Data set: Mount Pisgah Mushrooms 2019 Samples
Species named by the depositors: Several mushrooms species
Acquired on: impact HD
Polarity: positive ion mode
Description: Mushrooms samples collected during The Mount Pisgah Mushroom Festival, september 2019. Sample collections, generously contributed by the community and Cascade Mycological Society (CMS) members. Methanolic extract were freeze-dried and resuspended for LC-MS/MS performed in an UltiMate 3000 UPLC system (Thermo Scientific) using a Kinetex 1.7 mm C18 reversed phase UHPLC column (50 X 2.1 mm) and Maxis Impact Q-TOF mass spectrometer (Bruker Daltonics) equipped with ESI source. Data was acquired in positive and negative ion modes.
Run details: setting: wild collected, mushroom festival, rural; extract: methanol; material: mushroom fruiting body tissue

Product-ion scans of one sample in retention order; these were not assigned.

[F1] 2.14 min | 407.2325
Mz 69.0387 Int 6
Mz 84.0522 Int 7
Mz 86.0675 Int 11
Mz 97.0002 Int 5
Mz 128.0827 Int 8
Mz 152.0487 Int 7
Mz 152.0859 Int 11
Mz 164.0864 Int 50
Mz 165.0910 Int 8
Mz 181.0351 Int 5
Mz 182.1001 Int 9
Mz 185.0770 Int 9
Mz 186.0896 Int 6
Mz 187.1207 Int 6
Mz 194.0995 Int 14
Mz 196.1136 Int 11
Mz 201.1102 Int 5
Mz 210.1026 Int 5
Mz 212.1109 Int 43
Mz 213.1123 Int 10
Mz 216.1097 Int 9
Mz 227.1050 Int 7
Mz 230.1232 Int 100
Mz 231.1232 Int 12
Mz 245.1724 Int 6
Mz 262.0714 Int 5
Mz 276.1302 Int 6
Mz 277.1818 Int 7
Mz 319.1833 Int 7
Mz 323.1859 Int 94
Mz 324.1902 Int 15
Mz 337.1964 Int 13
Mz 353.2026 Int 15
Mz 371.2081 Int 21
Mz 372.2183 Int 6
Mz 389.2235 Int 17

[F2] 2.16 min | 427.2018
Mz 116.0456 Int 8
Mz 126.0696 Int 6
Mz 132.0563 Int 6
Mz 150.0690 Int 46
Mz 151.0732 Int 10
Mz 152.0848 Int 6
Mz 157.1123 Int 8
Mz 166.0657 Int 12
Mz 180.0842 Int 14
Mz 182.1007 Int 13
Mz 187.0895 Int 8
Mz 187.1238 Int 10
Mz 197.1133 Int 6
Mz 198.0938 Int 25
Mz 212.0608 Int 5
Mz 213.0986 Int 6
Mz 215.1207 Int 15
Mz 216.1066 Int 100
Mz 217.1081 Int 9
Mz 234.1154 Int 7
Mz 244.0807 Int 19
Mz 245.0835 Int 5
Mz 249.1193 Int 5
Mz 265.1403 Int 7
Mz 292.1063 Int 12
Mz 297.1456 Int 8
Mz 310.1129 Int 6
Mz 311.1605 Int 5
Mz 343.1555 Int 89
Mz 344.1574 Int 20
Mz 355.1520 Int 6
Mz 373.1662 Int 24
Mz 374.1627 Int 5
Mz 391.1795 Int 32
Mz 392.1891 Int 6
Mz 409.1833 Int 8

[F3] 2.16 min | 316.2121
Mz 69.0370 Int 5
Mz 70.0340 Int 12
Mz 72.0505 Int 52
Mz 84.0538 Int 5
Mz 86.0681 Int 68
Mz 87.0263 Int 10
Mz 101.0420 Int 5
Mz 116.0443 Int 22
Mz 122.9873 Int 6
Mz 128.0832 Int 13
Mz 130.0414 Int 5
Mz 133.0477 Int 5
Mz 135.0208 Int 5
Mz 136.0335 Int 4
Mz 142.1016 Int 19
Mz 148.9859 Int 5
Mz 152.0490 Int 5
Mz 164.9986 Int 9
Mz 171.1304 Int 100
Mz 172.1312 Int 8
Mz 173.1080 Int 91
Mz 174.1115 Int 6
Mz 187.1261 Int 12
Mz 190.1128 Int 5
Mz 197.1096 Int 15
Mz 199.1254 Int 11
Mz 205.0988 Int 11
Mz 208.0856 Int 5
Mz 210.0742 Int 6
Mz 217.1365 Int 26
Mz 223.0112 Int 5
Mz 247.0896 Int 4
Mz 299.0892 Int 4

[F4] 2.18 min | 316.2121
Mz 69.0404 Int 5
Mz 70.0353 Int 7
Mz 72.0495 Int 44
Mz 84.0154 Int 4
Mz 86.0679 Int 60
Mz 91.0271 Int 4
Mz 98.9575 Int 4
Mz 104.0439 Int 11
Mz 105.0423 Int 6
Mz 110.0450 Int 4
Mz 110.0706 Int 4
Mz 116.0444 Int 21
Mz 128.0830 Int 16
Mz 138.0493 Int 3
Mz 142.0974 Int 4
Mz 143.0931 Int 5
Mz 152.0322 Int 3
Mz 156.0547 Int 3
Mz 159.0925 Int 4
Mz 165.0007 Int 4
Mz 165.0457 Int 4
Mz 170.0376 Int 5
Mz 171.1278 Int 36
Mz 173.1085 Int 100
Mz 183.0871 Int 4
Mz 195.0890 Int 4
Mz 199.1605 Int 5
Mz 200.1339 Int 5
Mz 205.1014 Int 8
Mz 217.1392 Int 7
Mz 255.1295 Int 5
Mz 282.0682 Int 5

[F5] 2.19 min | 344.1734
Mz 69.9979 Int 5
Mz 70.0351 Int 14
Mz 84.0143 Int 9
Mz 84.0514 Int 6
Mz 85.0113 Int 7
Mz 86.0674 Int 46
Mz 88.0097 Int 10
Mz 97.9989 Int 6
Mz 109.9976 Int 7
Mz 113.0824 Int 6
Mz 116.0443 Int 76
Mz 118.0603 Int 8
Mz 120.0411 Int 5
Mz 127.0656 Int 5
Mz 129.0421 Int 14
Mz 138.0678 Int 16
Mz 139.0722 Int 6
Mz 141.0788 Int 41
Mz 152.0516 Int 7
Mz 155.0970 Int 30
Mz 156.0798 Int 19
Mz 157.1109 Int 6
Mz 166.0650 Int 7
Mz 170.0975 Int 6
Mz 183.0916 Int 9
Mz 184.0940 Int 7
Mz 186.1035 Int 6
Mz 191.0025 Int 5
Mz 197.1104 Int 17
Mz 200.1209 Int 22
Mz 201.1050 Int 100
Mz 202.1075 Int 8
Mz 215.0844 Int 8
Mz 215.1253 Int 9
Mz 282.1277 Int 7
Mz 291.0878 Int 6

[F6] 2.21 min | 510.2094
Mz 84.0166 Int 5
Mz 86.0670 Int 6
Mz 99.0276 Int 25
Mz 102.0268 Int 4
Mz 112.0140 Int 5
Mz 120.0550 Int 5
Mz 127.0276 Int 15
Mz 129.0405 Int 4
Mz 129.0801 Int 4
Mz 130.0259 Int 43
Mz 131.0235 Int 8
Mz 136.0150 Int 4
Mz 145.0381 Int 100
Mz 146.0419 Int 8
Mz 149.0126 Int 6
Mz 151.0924 Int 6
Mz 152.0479 Int 6
Mz 153.0451 Int 15
Mz 159.9863 Int 6
Mz 177.0130 Int 43
Mz 178.0003 Int 9
Mz 181.0405 Int 14
Mz 195.0254 Int 22
Mz 199.0546 Int 47
Mz 200.0562 Int 6
Mz 211.0525 Int 4
Mz 213.1040 Int 12
Mz 256.0788 Int 17
Mz 257.0667 Int 7
Mz 274.0898 Int 15
Mz 278.1280 Int 10
Mz 288.0561 Int 11
Mz 306.0657 Int 11
Mz 309.1253 Int 5
Mz 381.1623 Int 9
Mz 397.2043 Int 6

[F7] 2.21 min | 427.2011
Mz 84.0509 Int 7
Mz 86.0675 Int 26
Mz 116.0453 Int 28
Mz 129.0794 Int 9
Mz 136.0414 Int 7
Mz 148.0299 Int 8
Mz 150.0689 Int 49
Mz 151.0701 Int 9
Mz 157.1138 Int 9
Mz 166.0679 Int 8
Mz 176.0493 Int 7
Mz 180.0826 Int 14
Mz 187.1258 Int 23
Mz 196.0801 Int 7
Mz 198.0945 Int 16
Mz 199.0954 Int 14
Mz 213.1068 Int 10
Mz 215.1225 Int 16
Mz 216.1065 Int 56
Mz 217.1058 Int 25
Mz 225.1086 Int 9
Mz 227.1137 Int 7
Mz 235.0923 Int 8
Mz 244.0804 Int 18
Mz 251.1201 Int 8
Mz 265.1419 Int 10
Mz 292.0975 Int 8
Mz 297.1479 Int 8
Mz 309.1137 Int 9
Mz 311.1637 Int 8
Mz 327.1273 Int 12
Mz 343.1558 Int 100
Mz 344.1589 Int 21
Mz 373.1661 Int 15
Mz 391.1787 Int 14
Mz 409.2064 Int 9

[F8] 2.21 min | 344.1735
Mz 70.0337 Int 16
Mz 72.0499 Int 6
Mz 84.0504 Int 7
Mz 86.0682 Int 55
Mz 88.0101 Int 5
Mz 96.0537 Int 6
Mz 97.9954 Int 5
Mz 98.0698 Int 6
Mz 104.0463 Int 6
Mz 110.0456 Int 6
Mz 116.0452 Int 85
Mz 120.0413 Int 6
Mz 127.0629 Int 18
Mz 129.0436 Int 9
Mz 130.9780 Int 7
Mz 138.0694 Int 5
Mz 139.0681 Int 6
Mz 141.0790 Int 24
Mz 152.0474 Int 6
Mz 153.0475 Int 8
Mz 155.0604 Int 7
Mz 155.0961 Int 16
Mz 156.0804 Int 23
Mz 166.0648 Int 13
Mz 169.0759 Int 5
Mz 183.0915 Int 18
Mz 186.1031 Int 18
Mz 187.1051 Int 6
Mz 200.1209 Int 15
Mz 201.1043 Int 100
Mz 202.1076 Int 9
Mz 214.0953 Int 7
Mz 215.0847 Int 11
Mz 215.1225 Int 9
Mz 229.1042 Int 7
Mz 264.1188 Int 5

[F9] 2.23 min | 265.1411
Mz 70.0337 Int 4
Mz 72.0501 Int 30
Mz 73.0524 Int 2
Mz 77.0074 Int 2
Mz 84.0509 Int 2
Mz 84.9994 Int 42
Mz 93.0420 Int 3
Mz 103.0276 Int 6
Mz 105.0069 Int 11
Mz 116.0455 Int 11
Mz 120.0557 Int 100
Mz 121.0597 Int 8
Mz 123.0666 Int 2
Mz 144.0805 Int 2
Mz 148.0175 Int 3
Mz 153.0801 Int 6
Mz 166.0655 Int 5
Mz 188.9928 Int 10
Mz 207.0459 Int 4
Mz 216.9906 Int 5
Mz 234.9984 Int 2

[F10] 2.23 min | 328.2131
Mz 70.0342 Int 12
Mz 72.0499 Int 12
Mz 73.0563 Int 3
Mz 84.0524 Int 3
Mz 86.0674 Int 86
Mz 87.0702 Int 9
Mz 100.0494 Int 2
Mz 101.0433 Int 2
Mz 110.0453 Int 9
Mz 116.0455 Int 100
Mz 117.0477 Int 5
Mz 120.0553 Int 4
Mz 126.1045 Int 3
Mz 129.0788 Int 3
Mz 136.0518 Int 8
Mz 146.0368 Int 2
Mz 148.0404 Int 5
Mz 156.0554 Int 6
Mz 156.0797 Int 3
Mz 161.0759 Int 3
Mz 171.0368 Int 2
Mz 174.0832 Int 2
Mz 175.0369 Int 2
Mz 183.1306 Int 2
Mz 185.0782 Int 3
Mz 185.1462 Int 72
Mz 186.1470 Int 4
Mz 187.1247 Int 14
Mz 204.0201 Int 2
Mz 213.1432 Int 13
Mz 215.1227 Int 15
Mz 235.1043 Int 2
Mz 239.1086 Int 2
Mz 326.1534 Int 2

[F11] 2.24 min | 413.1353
Mz 86.0671 Int 4
Mz 116.0444 Int 7
Mz 119.0097 Int 2
Mz 120.0399 Int 4
Mz 136.0382 Int 100
Mz 137.0397 Int 6
Mz 162.0201 Int 80
Mz 163.0225 Int 6
Mz 185.1449 Int 3
Mz 187.0885 Int 3
Mz 201.1049 Int 5
Mz 213.1076 Int 3
Mz 281.0866 Int 32
Mz 282.0893 Int 6

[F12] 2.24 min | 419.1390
Mz 70.0329 Int 6
Mz 84.0140 Int 4
Mz 86.0304 Int 29
Mz 86.0662 Int 13
Mz 103.0599 Int 18
Mz 110.0461 Int 8
Mz 116.0440 Int 5
Mz 126.0314 Int 5
Mz 129.0767 Int 4
Mz 132.0567 Int 4
Mz 136.0543 Int 5
Mz 139.0162 Int 32
Mz 143.0944 Int 6
Mz 159.0638 Int 6
Mz 161.0357 Int 4
Mz 164.9978 Int 100
Mz 166.0008 Int 6
Mz 170.0394 Int 6
Mz 171.1282 Int 6
Mz 173.1077 Int 7
Mz 179.0142 Int 14
Mz 183.0089 Int 17
Mz 187.0917 Int 9
Mz 195.0107 Int 6
Mz 201.1026 Int 8
Mz 213.1072 Int 9
Mz 257.0330 Int 5
Mz 258.1340 Int 6
Mz 271.0473 Int 6
Mz 272.0563 Int 4
Mz 299.0437 Int 17
Mz 300.0478 Int 5
Mz 310.1639 Int 6
Mz 317.0537 Int 23
Mz 318.0590 Int 6
Mz 417.1305 Int 5
